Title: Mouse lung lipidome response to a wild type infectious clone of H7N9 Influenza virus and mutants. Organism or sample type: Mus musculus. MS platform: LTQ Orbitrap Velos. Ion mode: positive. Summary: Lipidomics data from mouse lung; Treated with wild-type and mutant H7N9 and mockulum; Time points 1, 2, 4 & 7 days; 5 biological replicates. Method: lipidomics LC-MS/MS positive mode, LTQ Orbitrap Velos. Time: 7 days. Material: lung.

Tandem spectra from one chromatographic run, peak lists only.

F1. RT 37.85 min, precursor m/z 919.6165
580.3463 | 32
614.6798 | 22
616.2828 | 23
635.2604 | 47
681.3607 | 31
722.5800 | 29
757.5315 | 59
770.7219 | 30
832.6090 | 53
834.2667 | 26
845.4280 | 36
856.5951 | 54
861.6066 | 29
874.5134 | 23
875.5996 | 37
901.4702 | 100
902.7476 | 36
919.6138 | 94

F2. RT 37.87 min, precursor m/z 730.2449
184.0619 | 53
223.0354 | 12
297.0376 | 21
355.0962 | 25
371.0783 | 43
429.0687 | 100
445.0760 | 82
519.2133 | 9
545.5139 | 16
589.6335 | 46
653.1625 | 16
667.1576 | 57
670.5417 | 14
671.6497 | 17
672.5800 | 11
711.4086 | 10
712.5178 | 33
713.4607 | 10

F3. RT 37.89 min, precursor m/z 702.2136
184.0627 | 35
267.2589 | 13
364.2876 | 45
445.0875 | 19
462.2684 | 12
506.0442 | 25
507.0957 | 15
517.4139 | 25
535.4362 | 17
561.4933 | 47
612.6214 | 13
642.4091 | 16
644.6079 | 19
657.5783 | 17
666.5262 | 18
683.9109 | 50
684.5574 | 100
685.6163 | 63

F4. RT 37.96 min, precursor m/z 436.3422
98.9843 | 45
100.1124 | 100
123.0809 | 4
149.0233 | 43
166.9997 | 5
352.9238 | 4
388.2856 | 4
388.3194 | 4
406.0729 | 4
421.3404 | 5
432.6990 | 5

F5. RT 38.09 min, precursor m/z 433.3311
99.0508 | 21
127.0648 | 77
141.0195 | 86
148.9924 | 11
166.9906 | 3
261.1653 | 1
273.3329 | 2
275.0475 | 100
287.0545 | 1
289.0277 | 92
289.8809 | 1
293.1088 | 53
307.1273 | 42
320.9317 | 10
322.8955 | 9
388.1398 | 1
415.3767 | 2
416.1882 | 1

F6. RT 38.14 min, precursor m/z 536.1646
95.0856 | 2
147.0657 | 4
149.0449 | 72
167.0554 | 15
221.0845 | 13
223.0634 | 8
225.0431 | 11
239.0949 | 6
281.0513 | 77
283.0307 | 4
299.0620 | 100
326.9656 | 10
341.0180 | 9
344.9763 | 37
355.0692 | 2
359.0287 | 14
399.0032 | 2
415.0368 | 15

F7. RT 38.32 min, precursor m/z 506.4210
155.0433 | 12
283.1528 | 4
289.1207 | 7
376.2020 | 6
408.3472 | 4
409.3646 | 9
417.9972 | 5
419.3143 | 6
425.2353 | 7
427.3661 | 4
429.2888 | 3
443.3078 | 12
446.4787 | 6
448.3557 | 5
461.4367 | 100
488.3953 | 40
489.4223 | 14
497.5334 | 4

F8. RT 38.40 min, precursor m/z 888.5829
455.2786 | 32
456.3430 | 53
511.2827 | 12
524.4777 | 9
674.6034 | 7
690.6428 | 8
703.5787 | 100
783.7001 | 9
800.5186 | 49
801.6422 | 71
828.7076 | 12
829.7216 | 8
830.6067 | 7
852.4224 | 7
856.9027 | 9
857.6908 | 21
870.4919 | 39
871.1219 | 7

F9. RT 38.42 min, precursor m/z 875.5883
525.3828 | 10
552.4058 | 8
575.5607 | 9
622.4444 | 10
690.7614 | 100
773.9462 | 9
787.4265 | 9
788.5688 | 22
789.5959 | 15
790.7190 | 33
801.5101 | 9
815.8455 | 11
830.6622 | 25
839.8115 | 13
843.6455 | 9
844.6599 | 11
857.5533 | 46
858.7120 | 13

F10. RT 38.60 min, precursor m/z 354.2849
103.0580 | 100
119.0983 | 1
163.0912 | 1
175.0403 | 68
266.9282 | 3
309.1559 | 5
318.2066 | 1
337.3231 | 32

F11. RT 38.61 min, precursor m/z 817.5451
176.9919 | 8
184.0732 | 100
185.0768 | 17
195.0026 | 20
219.1756 | 6
313.2744 | 26
385.2712 | 7
415.2220 | 10
425.2684 | 8
433.2325 | 48
461.2040 | 8
463.2207 | 11
479.2158 | 10
481.2306 | 9
487.2213 | 25
505.2323 | 57
600.5074 | 19
632.5665 | 12

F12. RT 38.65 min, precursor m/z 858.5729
110.0208 | 3
120.9665 | 19
184.0731 | 21
187.8241 | 2
207.9979 | 100
327.3568 | 3
365.1696 | 3
487.2181 | 8
487.3011 | 3
534.2162 | 2
651.5341 | 15
669.1996 | 2
669.3511 | 3
673.5160 | 34
684.1385 | 2
709.9207 | 3
771.4886 | 45
799.3141 | 3

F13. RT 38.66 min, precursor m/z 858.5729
207.9716 | 6
503.2621 | 2
651.6039 | 13
671.6772 | 4
672.5490 | 3
673.5283 | 100
674.3938 | 3
675.1775 | 2
728.4177 | 2
739.4608 | 2
740.5170 | 2
760.6045 | 6
771.4874 | 59
772.4929 | 3
798.5471 | 2
808.6771 | 2
822.5647 | 3
840.5588 | 8

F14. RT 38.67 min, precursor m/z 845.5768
120.9666 | 5
163.1123 | 5
184.0734 | 57
185.0780 | 5
217.1590 | 14
219.1742 | 100
222.0143 | 7
260.1653 | 7
340.2998 | 4
346.1779 | 12
371.4467 | 4
389.2998 | 4
459.2494 | 4
460.2503 | 4
505.2322 | 10
506.2346 | 20
507.2384 | 17
662.4856 | 4

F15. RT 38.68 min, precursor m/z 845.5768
217.0882 | 10
219.1202 | 34
346.1505 | 21
459.2071 | 3
505.3162 | 3
506.2925 | 6
507.2461 | 10
509.2484 | 3
564.3796 | 100
576.2275 | 8
632.3245 | 65
660.6830 | 17
687.6322 | 3
688.4353 | 9
744.5531 | 4
782.6399 | 3
786.4994 | 5
827.5895 | 10

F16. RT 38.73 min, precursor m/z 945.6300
219.2155 | 21
362.2750 | 31
523.8271 | 22
552.4188 | 100
592.3411 | 51
618.5970 | 24
620.2488 | 25
629.9899 | 21
658.5645 | 21
681.5341 | 37
770.0757 | 21
770.7422 | 68
824.5377 | 22
871.5530 | 67
885.4547 | 21
887.5880 | 33
900.5114 | 64
927.7700 | 51

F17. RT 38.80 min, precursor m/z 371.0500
129.0674 | 10
147.0239 | 11
194.9981 | 24
203.0305 | 2
237.0964 | 2
241.1325 | 9
259.1306 | 31
269.0513 | 3
287.0505 | 3
294.9716 | 12
311.1530 | 8
313.0452 | 2
325.2890 | 3
326.2066 | 3
328.9937 | 100
352.2922 | 3
353.0854 | 22
355.1379 | 26

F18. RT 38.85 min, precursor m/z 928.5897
286.9633 | 26
287.9033 | 4
313.3715 | 1
623.5642 | 100
624.4095 | 2
663.6444 | 1
664.5800 | 2
672.2941 | 1
868.6298 | 1
883.0627 | 2
883.7261 | 3
884.5715 | 1
892.4371 | 1
910.5377 | 3

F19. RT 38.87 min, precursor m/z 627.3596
194.9808 | 14
203.1099 | 4
269.2486 | 5
285.2921 | 3
325.1709 | 3
341.2964 | 100
343.3183 | 2
395.3191 | 2
442.3975 | 2
564.7130 | 4
567.4515 | 2
569.2767 | 6
571.4011 | 2
581.6932 | 2
582.5509 | 3
608.6498 | 3
609.5136 | 12
610.4649 | 6

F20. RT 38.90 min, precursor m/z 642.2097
149.0446 | 5
163.0606 | 2
221.0852 | 4
223.0634 | 13
225.0445 | 3
237.0790 | 48
239.0942 | 2
266.9973 | 3
281.0512 | 15
285.0098 | 26
297.0846 | 3
299.0618 | 17
341.0180 | 12
355.0698 | 100
359.0285 | 16
371.1017 | 4
415.0328 | 2
429.0885 | 6

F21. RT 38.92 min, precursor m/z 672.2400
207.1116 | 4
223.0501 | 10
224.0379 | 3
225.0970 | 4
355.0844 | 28
356.0814 | 24
357.0677 | 53
371.0808 | 26
372.0965 | 19
373.1238 | 45
431.1083 | 4
445.1588 | 12
446.1442 | 10
447.1333 | 32
579.1295 | 10
594.2823 | 18
595.1856 | 100
609.2451 | 18

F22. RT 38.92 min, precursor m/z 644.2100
223.0642 | 14
237.0790 | 54
238.0789 | 11
239.0756 | 18
281.0498 | 15
283.0471 | 14
285.0093 | 19
286.0083 | 8
287.0059 | 20
299.0626 | 17
300.0633 | 8
301.0590 | 12
343.0174 | 11
355.0691 | 67
356.0707 | 42
357.0677 | 100
359.0294 | 10
361.0246 | 19

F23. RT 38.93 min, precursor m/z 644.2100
206.9630 | 3
223.0189 | 9
224.0041 | 3
225.0722 | 4
355.0318 | 13
356.0519 | 8
357.0566 | 22
371.0806 | 19
372.1026 | 12
373.0702 | 34
445.0830 | 6
446.0956 | 6
447.1006 | 21
579.0668 | 6
594.5070 | 17
595.1623 | 100
609.1682 | 18
626.5302 | 2

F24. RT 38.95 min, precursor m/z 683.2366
331.0838 | 10
377.2338 | 14
498.4529 | 16
559.4784 | 12
585.5781 | 23
618.9976 | 10
619.7732 | 15
620.5510 | 27
624.5408 | 29
625.5635 | 20
627.3335 | 16
637.8107 | 44
638.4802 | 100
647.1407 | 11
651.3595 | 11
664.6113 | 26
665.5513 | 34
666.4402 | 10

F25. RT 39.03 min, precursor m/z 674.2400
223.0540 | 7
355.0897 | 11
356.1089 | 8
357.0559 | 42
358.0510 | 19
359.0660 | 24
372.1120 | 12
373.0846 | 33
374.1613 | 19
375.0742 | 20
447.1969 | 15
448.1349 | 11
449.2062 | 22
580.9862 | 12
597.0051 | 100
611.2217 | 17
656.8124 | 9
657.5834 | 7

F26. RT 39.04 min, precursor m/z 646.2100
223.0947 | 5
225.1287 | 7
355.0753 | 5
356.0712 | 6
357.0730 | 17
358.0854 | 11
359.1013 | 12
372.1241 | 7
373.1221 | 24
374.0892 | 13
375.0925 | 17
447.1553 | 11
448.2126 | 9
449.1392 | 14
581.0526 | 6
596.3446 | 17
597.1868 | 100
611.1627 | 20

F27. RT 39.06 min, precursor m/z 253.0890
133.1370 | 3
135.0973 | 4
137.1423 | 2
139.1814 | 5
141.1292 | 2
155.1247 | 7
169.0856 | 3
177.0513 | 9
193.0305 | 20
194.9808 | 70
195.7962 | 6
197.0974 | 4
207.2487 | 21
210.9440 | 96
211.9116 | 5
217.2333 | 23
225.1115 | 8
235.2424 | 100

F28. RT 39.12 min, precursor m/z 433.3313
85.0926 | 33
99.0843 | 14
126.0637 | 1
127.0588 | 50
141.0428 | 58
148.9605 | 7
167.0402 | 2
275.0607 | 94
289.0650 | 100
289.8286 | 2
293.1246 | 19
307.1483 | 21
320.9355 | 3
322.9183 | 3
415.1194 | 2

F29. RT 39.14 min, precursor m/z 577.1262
221.0559 | 73
237.2779 | 11
239.2531 | 9
265.2538 | 19
280.9842 | 59
355.0655 | 100
415.1342 | 54
445.1886 | 19
447.5017 | 10
489.1253 | 27
502.9993 | 8
517.5046 | 9
519.4625 | 13
532.2485 | 9
541.5818 | 12
558.7115 | 26
559.5460 | 70
560.5425 | 11

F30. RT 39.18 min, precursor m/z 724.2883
361.2363 | 16
364.3315 | 74
365.3369 | 23
366.2730 | 19
390.1594 | 9
493.2969 | 11
539.3859 | 35
583.5713 | 25
593.2057 | 18
618.8873 | 10
626.5104 | 13
661.6158 | 11
665.4457 | 31
679.5472 | 20
689.4700 | 17
705.6150 | 21
706.5470 | 100
707.5763 | 12

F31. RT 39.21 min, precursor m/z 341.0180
109.0592 | 10
123.0765 | 7
248.1963 | 7
253.1482 | 8
265.2771 | 6
266.2080 | 9
267.2526 | 21
281.2582 | 32
282.9963 | 7
285.1606 | 27
295.1287 | 21
296.0444 | 7
299.2301 | 13
305.2431 | 7
322.3072 | 24
323.2910 | 66
324.9065 | 100
325.9137 | 44

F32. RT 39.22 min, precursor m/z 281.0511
105.0352 | 4
123.1370 | 7
151.0862 | 5
163.1078 | 5
165.0835 | 6
191.1180 | 4
205.2571 | 4
207.0833 | 9
221.1518 | 11
223.1763 | 9
225.2079 | 4
235.1762 | 9
239.1903 | 6
245.1548 | 25
249.1551 | 4
253.2794 | 6
263.1457 | 100
264.3294 | 8

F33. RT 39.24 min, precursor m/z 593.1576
195.0559 | 15
355.0662 | 100
371.0610 | 21
399.3279 | 16
446.2328 | 7
495.5332 | 7
532.4280 | 6
533.5214 | 11
535.3995 | 17
547.5037 | 8
548.4681 | 7
557.5486 | 9
562.9393 | 8
574.5421 | 14
575.5170 | 41
576.5455 | 9
577.1721 | 10
584.9703 | 7

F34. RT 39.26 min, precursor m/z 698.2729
220.9873 | 15
335.2242 | 61
347.1942 | 23
364.3021 | 100
368.9976 | 18
428.2577 | 15
513.4980 | 16
515.4355 | 38
557.5751 | 17
574.6313 | 26
600.4786 | 73
607.4231 | 13
635.4561 | 23
638.8105 | 38
639.4981 | 89
653.3749 | 25
679.9252 | 22
680.6390 | 89

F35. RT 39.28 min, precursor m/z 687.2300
237.1103 | 15
355.2379 | 19
356.2246 | 15
357.1146 | 22
372.2471 | 26
429.2327 | 14
430.1941 | 89
431.1277 | 80
432.1208 | 100
449.4056 | 14
589.6259 | 18
610.3334 | 19
627.5092 | 17
629.4893 | 14
641.9116 | 23
668.6302 | 14
669.6512 | 63
670.6493 | 16

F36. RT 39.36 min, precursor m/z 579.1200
221.0677 | 49
222.0793 | 17
223.0448 | 41
281.1905 | 23
283.1154 | 17
355.1776 | 37
356.1030 | 23
357.1647 | 44
415.1166 | 20
417.1748 | 53
491.1578 | 26
519.4025 | 18
522.4219 | 17
533.6050 | 16
542.7926 | 19
543.6658 | 15
561.4871 | 82
563.0821 | 100

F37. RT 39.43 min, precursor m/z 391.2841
113.0907 | 35
148.9887 | 88
166.9837 | 21
261.1205 | 21
279.1297 | 100
346.2681 | 1
373.3541 | 8
374.2715 | 2

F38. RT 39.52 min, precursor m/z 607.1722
133.0014 | 8
163.0091 | 78
207.0061 | 3
237.0750 | 100
265.2158 | 2
266.2910 | 3
267.2510 | 4
281.0870 | 6
295.1281 | 2
311.1042 | 80
355.1020 | 4
384.4570 | 3
385.0953 | 95
429.1195 | 4
547.3612 | 2
549.4037 | 3
588.5784 | 6
589.5124 | 10

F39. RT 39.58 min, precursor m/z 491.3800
181.0147 | 2
308.1504 | 3
333.3345 | 2
402.0541 | 4
402.9785 | 12
403.9492 | 5
417.1824 | 2
431.3478 | 5
432.7836 | 2
433.4846 | 2
435.0065 | 3
445.3643 | 12
446.3357 | 100
447.1614 | 5
455.3315 | 2
473.3319 | 17
474.4030 | 5
482.9467 | 2

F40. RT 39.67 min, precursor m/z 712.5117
155.0387 | 14
211.0218 | 24
246.2208 | 15
263.1771 | 18
301.2332 | 13
302.2629 | 25
320.2351 | 22
361.2966 | 26
375.2964 | 18
376.2736 | 25
393.2605 | 37
449.3105 | 41
450.2670 | 25
456.2710 | 22
576.6083 | 100
649.5542 | 26
667.6135 | 17
694.5950 | 50

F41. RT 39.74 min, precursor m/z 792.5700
313.2419 | 9
337.2615 | 83
433.2522 | 4
437.2663 | 9
438.2040 | 11
462.2929 | 3
481.2774 | 5
575.5029 | 6
605.6649 | 14
606.6365 | 16
607.6179 | 100
621.6283 | 8
651.6040 | 7
711.5227 | 47
729.5414 | 17
747.6584 | 8
774.5784 | 10
775.6207 | 12

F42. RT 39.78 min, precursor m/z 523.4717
109.0300 | 12
111.0734 | 7
123.0241 | 17
125.1169 | 5
137.0336 | 15
139.0590 | 3
151.1017 | 7
165.1397 | 4
193.1502 | 6
211.1226 | 100
221.1505 | 10
239.1519 | 92
240.1540 | 4
267.2140 | 3
478.4732 | 3
504.3514 | 5
505.4291 | 13
506.4163 | 3

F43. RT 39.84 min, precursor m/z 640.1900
280.9785 | 81
283.1598 | 4
297.0493 | 100
298.9874 | 27
355.0335 | 42
371.0892 | 11
373.0573 | 16
445.2144 | 5
455.3961 | 10
465.3207 | 4
535.3820 | 4
577.4379 | 9
583.3276 | 20
584.3215 | 8
594.9879 | 74
595.6893 | 4
621.6983 | 10
622.4122 | 23

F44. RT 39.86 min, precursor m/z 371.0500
111.0037 | 2
128.9878 | 9
146.9721 | 7
194.9924 | 24
241.1680 | 12
259.2109 | 29
268.2939 | 3
294.9774 | 12
310.9452 | 9
313.0760 | 2
325.2428 | 4
326.2976 | 2
328.9854 | 100
329.9305 | 2
352.2839 | 4
353.1036 | 21
355.0443 | 57
355.7500 | 3

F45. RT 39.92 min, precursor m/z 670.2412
206.9158 | 6
222.9834 | 16
281.0890 | 3
355.0550 | 100
369.1850 | 4
371.0589 | 87
407.0590 | 5
429.1964 | 6
445.1139 | 47
463.2290 | 10
464.1477 | 4
577.1648 | 10
591.8483 | 3
593.1033 | 96
607.1330 | 26
624.4120 | 4
625.4589 | 32
652.5186 | 5

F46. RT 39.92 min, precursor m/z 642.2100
149.0439 | 4
221.0848 | 4
223.0634 | 15
225.0435 | 4
237.0790 | 45
266.9958 | 4
278.9559 | 3
281.0516 | 18
285.0094 | 29
297.0829 | 5
299.0623 | 26
341.0169 | 10
355.0694 | 100
357.0693 | 7
359.0289 | 18
371.1012 | 4
429.0917 | 5
433.3290 | 3

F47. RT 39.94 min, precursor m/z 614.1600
281.0361 | 12
282.0873 | 9
283.0913 | 14
297.0953 | 17
298.1266 | 5
299.0433 | 15
301.0997 | 4
355.1850 | 3
356.2276 | 4
357.0285 | 16
358.1155 | 10
358.9777 | 5
373.1307 | 5
551.5837 | 3
556.4216 | 3
596.0519 | 17
597.0988 | 100
597.9052 | 5

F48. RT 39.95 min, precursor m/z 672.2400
223.0417 | 12
355.1482 | 33
356.0805 | 28
357.0443 | 70
371.1613 | 29
372.1684 | 14
373.1289 | 43
445.1014 | 13
446.1652 | 9
447.1576 | 29
579.2155 | 9
594.2201 | 17
595.1661 | 100
609.1959 | 28
626.8415 | 8
627.5103 | 9
654.6148 | 13
655.5532 | 9

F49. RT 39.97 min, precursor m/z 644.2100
223.0530 | 7
225.0990 | 4
299.1326 | 5
355.0721 | 9
356.1590 | 6
357.0518 | 23
371.0577 | 15
372.0589 | 8
373.0938 | 28
445.1108 | 3
446.1310 | 6
447.1457 | 16
563.4217 | 3
579.0871 | 7
581.3585 | 5
595.0905 | 100
599.3048 | 7
609.1499 | 16

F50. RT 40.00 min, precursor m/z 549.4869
121.0640 | 3
123.0948 | 3
135.0627 | 5
137.0251 | 5
149.0626 | 3
211.1670 | 3
219.2066 | 7
237.1534 | 31
238.1815 | 2
239.2121 | 18
265.1617 | 5
293.1946 | 6
313.3004 | 4
460.9642 | 3
475.4789 | 7
531.4547 | 7
532.4323 | 2
549.4812 | 100

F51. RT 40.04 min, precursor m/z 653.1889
311.3787 | 28
341.3687 | 24
353.2182 | 19
367.2339 | 22
391.1806 | 21
415.1103 | 18
447.2576 | 69
468.4784 | 35
548.1794 | 18
590.5393 | 38
593.3626 | 25
595.4291 | 37
597.3747 | 32
608.5839 | 20
634.7057 | 45
635.5243 | 100
636.6240 | 21
637.2618 | 55

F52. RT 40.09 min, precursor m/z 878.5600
287.0502 | 13
577.6361 | 11
578.7615 | 11
591.5677 | 12
594.4374 | 13
605.6556 | 11
623.6533 | 11
693.5864 | 95
716.4323 | 11
791.5027 | 100
792.7167 | 24
815.6344 | 11
818.5861 | 19
820.5712 | 37
833.5753 | 14
842.4369 | 14
860.6194 | 43
861.5332 | 25

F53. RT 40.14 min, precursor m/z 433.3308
85.1113 | 26
127.0649 | 43
141.0702 | 58
148.9606 | 15
273.1681 | 1
275.0726 | 96
275.9790 | 1
289.0885 | 100
293.1356 | 14
307.1325 | 10
318.9537 | 1
320.9257 | 6
322.9189 | 5
415.3728 | 3

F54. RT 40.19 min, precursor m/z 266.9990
123.0786 | 13
137.0457 | 8
151.1104 | 6
155.0166 | 8
161.1879 | 6
169.1801 | 16
189.1703 | 6
192.9745 | 9
203.1612 | 13
207.2571 | 8
209.1540 | 7
211.1146 | 36
221.0984 | 16
225.1078 | 14
231.2354 | 17
239.1778 | 14
248.1764 | 8
249.1382 | 100

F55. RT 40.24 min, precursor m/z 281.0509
105.0074 | 7
123.1296 | 6
167.2102 | 8
169.1747 | 11
171.1964 | 4
179.1123 | 4
193.1408 | 6
207.1615 | 6
221.1379 | 39
223.1642 | 8
235.2068 | 21
238.0301 | 5
239.2430 | 6
245.1585 | 23
263.2534 | 100
264.3110 | 6
264.9672 | 4
267.1003 | 4

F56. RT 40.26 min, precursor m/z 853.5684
231.0824 | 35
301.1103 | 15
387.1700 | 77
492.2620 | 21
525.2957 | 46
561.5999 | 16
592.6885 | 19
623.6056 | 100
636.4313 | 16
663.5205 | 18
668.6284 | 84
699.4023 | 45
766.5082 | 27
793.6270 | 17
808.6326 | 16
821.6838 | 23
835.6046 | 63
836.6354 | 29

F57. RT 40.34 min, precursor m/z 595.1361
184.0106 | 21
195.0356 | 7
297.1882 | 5
355.0590 | 9
356.0554 | 8
415.3014 | 8
422.3170 | 4
423.0283 | 4
463.5148 | 4
519.4275 | 5
535.4425 | 6
537.4451 | 11
538.8193 | 5
549.5221 | 18
550.5016 | 17
576.4763 | 76
577.4448 | 100
578.2609 | 10

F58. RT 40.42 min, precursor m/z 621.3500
161.0052 | 5
172.9789 | 3
207.0104 | 2
224.9926 | 19
229.1150 | 9
239.0246 | 18
281.1637 | 5
295.1617 | 3
335.2848 | 4
337.1582 | 15
351.2616 | 4
415.1866 | 100
416.1776 | 10
433.1901 | 3
509.2119 | 7
565.2732 | 36
566.3005 | 3
603.5435 | 4

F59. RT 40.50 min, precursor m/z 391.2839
71.1040 | 14
113.0724 | 33
148.9102 | 99
166.9510 | 25
233.0943 | 2
261.0890 | 20
279.0798 | 100
279.8892 | 1
346.2632 | 1
355.2763 | 1
373.2880 | 6
374.3759 | 2

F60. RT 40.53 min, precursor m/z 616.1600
283.0387 | 16
285.0749 | 10
297.1295 | 6
298.1921 | 10
299.0215 | 23
300.0852 | 10
301.0296 | 13
357.0623 | 11
358.2378 | 6
359.0587 | 9
374.9917 | 7
535.4188 | 8
552.8970 | 7
553.5138 | 11
597.2978 | 19
598.3794 | 53
599.2368 | 100
607.4158 | 8

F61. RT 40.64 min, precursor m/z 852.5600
221.9828 | 8
385.0673 | 13
386.1868 | 10
524.4233 | 11
579.6636 | 11
599.4240 | 17
653.5884 | 12
667.5576 | 71
711.5106 | 11
751.5481 | 14
765.4502 | 20
767.5692 | 9
771.5792 | 16
789.7987 | 13
793.6665 | 11
794.5658 | 100
834.6519 | 41
835.5959 | 9

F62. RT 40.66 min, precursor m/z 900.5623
345.2087 | 14
409.1934 | 11
589.7961 | 13
601.5496 | 50
603.5687 | 17
617.9651 | 17
639.5737 | 13
640.6093 | 22
644.0057 | 15
659.8920 | 11
679.5867 | 11
715.6168 | 60
813.6016 | 65
840.5925 | 100
842.6042 | 27
864.4373 | 16
882.5214 | 88
883.5237 | 35

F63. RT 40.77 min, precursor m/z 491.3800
137.1604 | 1
194.9890 | 1
393.3877 | 1
403.1742 | 7
404.1029 | 1
428.2627 | 1
429.4241 | 1
431.4328 | 3
433.2690 | 3
445.4059 | 12
446.3613 | 100
447.3028 | 3
455.5409 | 1
456.3170 | 1
473.4883 | 16
474.5250 | 4

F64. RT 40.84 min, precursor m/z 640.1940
281.0039 | 94
297.0545 | 100
299.0403 | 40
341.2569 | 3
355.0400 | 35
356.0400 | 5
371.1490 | 16
372.9948 | 21
540.6184 | 5
576.8875 | 3
577.6222 | 4
583.2823 | 12
584.2925 | 3
593.3868 | 4
594.9227 | 90
595.5996 | 5
621.5875 | 11
622.4597 | 17

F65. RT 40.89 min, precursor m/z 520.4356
123.0475 | 8
281.0601 | 7
282.0717 | 7
390.2911 | 19
416.1414 | 9
419.0535 | 12
430.1126 | 26
439.1220 | 14
457.3441 | 23
460.5545 | 8
461.4946 | 8
462.3528 | 9
475.2606 | 100
485.3702 | 8
502.4014 | 50
503.3349 | 65
504.0905 | 33
511.9322 | 7

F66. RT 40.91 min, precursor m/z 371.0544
129.0692 | 11
146.9636 | 8
194.9780 | 23
203.0807 | 3
241.0573 | 11
252.9448 | 2
259.1594 | 30
268.9823 | 5
294.9604 | 13
310.9369 | 10
325.3302 | 3
326.3004 | 3
328.9948 | 100
329.9557 | 2
352.2012 | 4
353.0754 | 25
355.0478 | 50
355.7086 | 2

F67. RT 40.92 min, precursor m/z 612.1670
149.0450 | 7
221.0839 | 6
223.0637 | 48
225.0427 | 17
239.0942 | 3
266.9993 | 3
281.0513 | 70
283.0479 | 2
285.0097 | 15
287.0065 | 4
297.0818 | 10
299.0621 | 83
355.0700 | 100
356.0712 | 7
357.0677 | 19
402.9846 | 4
417.0362 | 2
447.3500 | 3

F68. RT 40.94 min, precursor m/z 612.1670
223.0268 | 1
281.0548 | 59
282.9249 | 1
297.0296 | 60
297.7829 | 1
298.9693 | 23
299.9792 | 1
355.0675 | 34
356.0521 | 5
357.0411 | 10
371.1071 | 13
372.9849 | 13
505.0592 | 1
579.0847 | 1
592.3499 | 1
593.2064 | 2
594.9868 | 100

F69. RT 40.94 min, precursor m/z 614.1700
202.2565 | 6
223.0636 | 55
224.0630 | 17
225.0591 | 30
281.0513 | 56
282.0530 | 22
283.0490 | 49
285.0074 | 8
287.0038 | 13
297.0854 | 8
299.0615 | 79
300.0618 | 30
301.0587 | 73
341.7121 | 6
355.0698 | 68
356.0701 | 39
357.0675 | 100
490.9878 | 7

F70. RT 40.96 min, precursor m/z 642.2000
222.9939 | 15
280.9833 | 35
283.0555 | 30
297.0383 | 54
298.1281 | 24
299.0610 | 49
355.0970 | 79
357.1978 | 19
371.0361 | 100
445.1030 | 34
578.5241 | 17
579.3947 | 14
592.4961 | 13
593.1621 | 83
596.3762 | 27
597.2144 | 79
606.9662 | 26
624.4728 | 19

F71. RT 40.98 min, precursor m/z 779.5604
231.0686 | 29
313.3159 | 8
339.3194 | 13
361.2641 | 14
385.2649 | 7
386.4005 | 10
387.4172 | 10
475.3561 | 9
523.3590 | 9
525.2569 | 16
549.5962 | 42
594.7405 | 10
607.5837 | 14
625.4860 | 36
705.5859 | 15
721.5986 | 10
744.4751 | 7
761.4816 | 100

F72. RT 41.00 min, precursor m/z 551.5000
121.0071 | 20
123.1222 | 13
134.9970 | 24
136.1150 | 13
137.0486 | 23
149.0895 | 12
219.1716 | 30
220.1202 | 33
221.1202 | 17
237.1562 | 77
238.1499 | 100
239.1649 | 89
240.1521 | 69
241.1491 | 20
313.2314 | 17
314.2673 | 20
477.5201 | 14
533.3303 | 30

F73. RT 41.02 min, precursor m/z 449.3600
85.0919 | 44
99.1239 | 21
100.1213 | 17
141.0513 | 95
142.0833 | 68
143.1767 | 15
166.8490 | 6
289.1412 | 27
290.1086 | 54
291.1226 | 70
307.2454 | 20
308.1722 | 83
309.1738 | 100
313.2730 | 82
393.1645 | 14
404.2696 | 13
431.3399 | 40
432.3235 | 6

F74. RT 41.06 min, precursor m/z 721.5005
184.0390 | 94
285.2192 | 10
449.3447 | 13
489.3758 | 13
536.6050 | 11
549.5374 | 42
575.2184 | 12
578.6021 | 35
595.5234 | 35
622.5411 | 17
623.6254 | 26
638.8170 | 13
658.5618 | 14
662.5160 | 13
663.5443 | 33
676.5460 | 10
703.5669 | 100
704.8788 | 22
